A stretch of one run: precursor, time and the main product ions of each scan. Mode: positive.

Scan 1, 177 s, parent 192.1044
192.1018 = 100
150.0927 = 32
149.0831 = 21
134.0604 = 18
107.0738 = 10
106.0672 = 10
164.0708 = 9
145.9781 = 6
105.0739 = 6
175.0952 = 5
108.0800 = 5
151.0973 = 5
132.0764 = 5
109.0853 = 4
122.0667 = 4

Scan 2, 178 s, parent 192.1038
192.1027 = 100
150.0894 = 36
151.0946 = 15
107.0729 = 12
149.0812 = 12
134.0610 = 11
190.1425 = 7
174.0881 = 7
108.0844 = 6
183.2218 = 5
129.0665 = 4
132.0776 = 4
106.0676 = 4
109.0858 = 4
150.0647 = 4
181.0739 = 4
117.0629 = 4

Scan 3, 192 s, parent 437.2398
437.2360 = 100
365.0750 = 6
141.0182 = 5
351.1729 = 5
171.0746 = 4

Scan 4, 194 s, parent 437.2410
437.2368 = 100
253.1079 = 6
209.0754 = 5
343.2093 = 5
250.9757 = 4
205.1427 = 4
237.1065 = 3

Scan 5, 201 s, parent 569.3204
569.3137 = 100
307.1310 = 8
430.9078 = 6
125.0441 = 6
293.1490 = 6
313.1657 = 6
458.1682 = 5

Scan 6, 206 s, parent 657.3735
657.3679 = 100
131.0661 = 8
512.4391 = 8
348.1640 = 8
383.2286 = 6
269.1474 = 5

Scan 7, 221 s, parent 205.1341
205.1307 = 100
178.1199 = 41
179.1234 = 19
196.1342 = 5
116.0642 = 5
77.9856 = 5
134.0703 = 4
159.0682 = 4
91.0535 = 4
105.0660 = 3

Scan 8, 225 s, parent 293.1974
212.0964 = 100
230.1072 = 79
194.0856 = 47
211.1289 = 45
248.1162 = 39
293.1935 = 38
156.1385 = 27
280.1900 = 23
220.1345 = 22
257.1206 = 22
193.1219 = 19
202.1256 = 18
129.0191 = 17
231.1078 = 16
143.0339 = 14
175.1097 = 13
191.1065 = 13
249.1171 = 12

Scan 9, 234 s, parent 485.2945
412.2802 = 100
413.2732 = 65
337.2452 = 57
299.1099 = 48
467.3237 = 42
430.2958 = 42
274.0729 = 39
209.1321 = 37
448.3067 = 36
235.1359 = 33
470.2939 = 32
466.3158 = 31
258.1248 = 30
204.0558 = 29
356.1275 = 29
329.1378 = 28
338.2527 = 28
431.2951 = 28

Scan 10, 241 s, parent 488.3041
488.2985 = 100
413.2675 = 10
470.2876 = 9
299.1120 = 7
414.2851 = 5
185.1378 = 5
209.1343 = 4
310.1351 = 4
412.2724 = 4
230.0963 = 4
409.2078 = 4
485.7919 = 4
183.1019 = 4
296.1161 = 4
408.2790 = 4
486.2551 = 3
261.0995 = 3
449.3261 = 3

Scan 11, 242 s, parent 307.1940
109.1011 = 100
305.1371 = 29
307.1951 = 26
153.0900 = 18
289.1833 = 16
271.1680 = 11
109.0621 = 10
137.0968 = 10
127.1094 = 10
133.1006 = 10
157.0534 = 9
114.0631 = 9
291.1890 = 8
110.1046 = 8
210.9137 = 8
84.9562 = 7
115.1148 = 7
291.9862 = 7

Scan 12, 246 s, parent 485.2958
466.3154 = 100
485.2914 = 79
430.2950 = 53
412.2861 = 47
448.3037 = 41
413.2891 = 35
431.2940 = 24
337.2532 = 23
413.2552 = 22
211.1498 = 21
470.2903 = 19
449.3090 = 19
209.1282 = 18
467.3230 = 18
476.7898 = 17
299.1029 = 17
482.2778 = 16
307.1446 = 15

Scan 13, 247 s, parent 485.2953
430.2954 = 100
466.3155 = 95
412.2815 = 87
485.2887 = 67
299.1140 = 49
448.3043 = 47
413.2713 = 36
337.2538 = 34
319.2387 = 33
476.7884 = 33
449.3090 = 29
471.2960 = 28
149.0947 = 27
414.2726 = 27
209.1311 = 27
470.2887 = 26
109.0993 = 23
199.1464 = 23

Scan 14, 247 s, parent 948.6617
488.2989 = 100
412.2837 = 50
430.2960 = 37
466.3157 = 30
413.2872 = 21
489.3013 = 20
504.2654 = 19
337.2551 = 18
931.6221 = 17
467.3141 = 14
505.2699 = 14
338.2580 = 13
932.6296 = 13
448.3063 = 13
717.9424 = 11
948.6573 = 9
431.3034 = 9
483.3385 = 8

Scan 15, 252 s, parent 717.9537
504.2624 = 100
412.2842 = 95
466.3149 = 62
430.2950 = 36
505.2658 = 31
448.3044 = 29
337.2521 = 24
488.2968 = 20
413.2857 = 19
431.2927 = 19
467.3255 = 16
522.2733 = 14
319.2417 = 14
449.2986 = 14
414.2919 = 11
506.2729 = 9
412.3308 = 8
485.2878 = 8

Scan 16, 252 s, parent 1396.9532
466.3168 = 100
931.6234 = 70
430.2946 = 54
448.3047 = 51
932.6248 = 44
412.2845 = 27
467.3198 = 25
431.2975 = 20
933.6300 = 17
449.3067 = 14
413.2870 = 8
468.3211 = 7
934.6270 = 4
432.2975 = 3
337.2498 = 3

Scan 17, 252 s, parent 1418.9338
488.2970 = 100
953.6048 = 58
954.6082 = 40
489.2999 = 33
466.3151 = 26
430.2931 = 14
969.5710 = 14
448.3059 = 13
490.3009 = 12
955.6138 = 11
467.3188 = 9
931.6271 = 8
970.5710 = 7
971.5663 = 5
1416.9020 = 5
431.2983 = 5
956.5889 = 4
717.9415 = 4

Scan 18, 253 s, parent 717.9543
504.2587 = 100
412.2849 = 65
466.3135 = 46
413.2854 = 38
488.2946 = 29
430.2965 = 29
337.2530 = 27
448.3036 = 20
505.2623 = 19
467.3207 = 18
486.2903 = 16
485.7885 = 11
319.2342 = 11
522.2737 = 10
257.1302 = 10
158.0811 = 9
338.2560 = 9
485.2834 = 9

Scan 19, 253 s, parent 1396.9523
466.3152 = 100
931.6237 = 51
448.3040 = 45
430.2974 = 42
932.6241 = 33
467.3167 = 25
412.2828 = 22
449.3063 = 18
933.6364 = 9
413.2870 = 8
1396.9470 = 8
431.2981 = 6
337.2508 = 6
432.2990 = 6
971.5731 = 5
468.3246 = 5
934.6249 = 5
737.9211 = 3

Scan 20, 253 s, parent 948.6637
488.2973 = 100
412.2829 = 40
430.2972 = 18
931.6235 = 15
413.2876 = 15
489.3013 = 14
466.3154 = 12
504.2639 = 11
483.3356 = 9
448.3055 = 9
932.6296 = 8
431.3002 = 6
717.9446 = 5
467.3185 = 5
337.2513 = 5
319.2460 = 4
505.2642 = 4
449.3121 = 3

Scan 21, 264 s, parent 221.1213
161.0962 = 100
162.0984 = 18
146.0734 = 15
178.1228 = 10
221.1249 = 9
117.0719 = 9
118.0783 = 8
209.0146 = 7
121.0993 = 5
198.9913 = 5
149.0230 = 5
105.0706 = 5
191.0029 = 4
133.0996 = 4
119.0843 = 4
91.0532 = 4
99.0272 = 4
122.0620 = 4

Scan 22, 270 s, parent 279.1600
279.1586 = 100
277.1404 = 79
252.1340 = 29
237.1118 = 28
210.0913 = 23
235.0959 = 14
114.0533 = 14
277.1765 = 14
214.0338 = 12
208.1116 = 11
163.1067 = 11
181.0841 = 11
155.0690 = 10
109.1015 = 10
238.1103 = 10
221.1562 = 10
223.1319 = 10
125.0931 = 10

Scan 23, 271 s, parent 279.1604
279.1587 = 100
252.1393 = 13
237.1129 = 11
210.0922 = 9
193.1202 = 8
224.1059 = 7
209.0829 = 6
207.1055 = 5
234.1261 = 5
238.1181 = 5
277.1442 = 4
217.0851 = 3
155.0837 = 3
111.0086 = 3
196.0746 = 3
194.0948 = 3
223.0966 = 3
235.1365 = 3

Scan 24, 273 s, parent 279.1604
279.1577 = 100
193.1197 = 18
252.1397 = 7
237.1103 = 5
223.0965 = 5
277.1415 = 5
214.0531 = 5
100.0715 = 4
224.1241 = 4
224.1466 = 3
210.0951 = 3
163.0547 = 3
173.1355 = 3
105.0355 = 3
120.0427 = 3
135.0374 = 3
277.1633 = 3
143.0844 = 3

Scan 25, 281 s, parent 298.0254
214.0419 = 100
215.0496 = 85
250.0193 = 52
252.0163 = 37
216.0404 = 36
217.0446 = 30
278.0146 = 15
253.0192 = 13
280.0109 = 10
251.0209 = 9
296.0218 = 7
180.0826 = 7
165.0642 = 6
296.1902 = 6
254.0092 = 6
279.0113 = 6
218.0480 = 6
171.0831 = 5

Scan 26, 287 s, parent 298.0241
214.0425 = 100
215.0491 = 59
250.0183 = 37
252.0145 = 32
216.0404 = 24
217.0458 = 23
280.0112 = 14
296.0205 = 10
251.0222 = 9
278.0128 = 9
145.1048 = 6
296.1902 = 6
218.0508 = 5
253.0173 = 5
279.0154 = 5
254.0124 = 4
180.0816 = 3
193.0854 = 3

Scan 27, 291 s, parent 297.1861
215.0499 = 100
214.0421 = 95
250.0192 = 32
216.0430 = 30
217.0459 = 30
252.0171 = 25
251.0236 = 12
278.0138 = 10
277.2091 = 6
191.1120 = 6
295.1624 = 6
257.2464 = 6
253.0214 = 5
180.0782 = 4
254.0141 = 4
202.8027 = 4
155.0316 = 4
274.0928 = 4

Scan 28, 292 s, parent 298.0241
214.0421 = 100
215.0483 = 65
250.0202 = 53
216.0384 = 51
252.0146 = 33
217.0470 = 28
278.0142 = 17
296.0262 = 12
280.0114 = 11
298.0205 = 9
251.0228 = 8
253.0149 = 6
254.0106 = 6
252.0996 = 5
171.1219 = 5
250.1393 = 4
106.0732 = 4
120.0881 = 4

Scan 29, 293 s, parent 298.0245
214.0419 = 100
215.0494 = 67
250.0188 = 42
216.0397 = 30
217.0451 = 30
252.0155 = 25
278.0103 = 12
253.0215 = 11
251.0239 = 10
296.0220 = 9
280.0126 = 9
298.0205 = 8
296.1826 = 7
218.0482 = 6
225.0730 = 5
254.0120 = 4
181.0531 = 4
205.0916 = 4

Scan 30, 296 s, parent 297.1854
214.0420 = 100
215.0486 = 67
250.0182 = 44
216.0407 = 32
252.0157 = 27
217.0484 = 24
278.0125 = 15
251.0203 = 12
218.0501 = 10
297.1838 = 7
280.0093 = 6
209.0927 = 4
59.9366 = 3
159.1192 = 3
201.0955 = 3
281.0118 = 3
295.1931 = 3
141.0661 = 3

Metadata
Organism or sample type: Cyanobacteria
Instrument: maXis
Preparation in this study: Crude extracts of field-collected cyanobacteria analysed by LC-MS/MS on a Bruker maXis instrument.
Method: maXis LC-MS/MS
Material: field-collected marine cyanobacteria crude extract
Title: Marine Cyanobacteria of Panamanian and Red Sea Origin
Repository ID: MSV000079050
